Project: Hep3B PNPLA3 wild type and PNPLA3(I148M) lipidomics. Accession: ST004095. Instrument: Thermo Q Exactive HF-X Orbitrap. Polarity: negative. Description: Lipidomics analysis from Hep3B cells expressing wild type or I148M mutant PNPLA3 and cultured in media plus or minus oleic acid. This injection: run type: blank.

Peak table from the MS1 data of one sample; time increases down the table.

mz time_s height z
1013.8763 1172 2.7e4 -
571.4763 1172 2.6e4 -
228.9937 1172 2.1e4 -
522.9141 1172 1.8e4 -
816.6074 1173 3.5e4 -
608.8929 1173 2.8e4 -
260.9163 1173 3.5e4 -
679.6614 1173 3.3e4 -
226.9847 1173 3.1e4 -
609.5833 1173 2.3e4 -
328.9806 1173 2.0e4 -
229.1079 1173 1.8e4 -
407.1688 1174 2.9e4 -
572.8537 1174 2.0e4 -
800.6116 1174 2.0e4 -
816.5650 1175 3.3e4 -
271.1919 1175 1.8e4 -
247.8196 1176 2.4e4 -
386.9398 1176 2.3e4 -
547.4036 1176 2.2e4 -
486.4229 1177 2.2e4 -
359.0703 1178 3.0e4 -
658.4780 1179 3.2e4 -
722.5883 1179 2.7e4 -
212.9988 1179 2.3e4 -
250.1087 1179 2.0e4 -
273.9807 1180 3.4e4 -
733.5663 1180 3.0e4 -
732.6242 1180 2.8e4 -
541.4640 1180 2.6e4 -
231.9248 1180 2.3e4 -
225.1130 1180 2.0e4 -
733.7444 1180 1.9e4 -
728.6033 1181 3.0e4 -
384.9212 1181 3.0e4 -
336.9416 1181 2.4e4 -
248.9764 1181 2.2e4 -
209.9265 1181 1.8e4 -
591.4967 1181 1.8e4 -
430.9279 1181 3.5e4 -
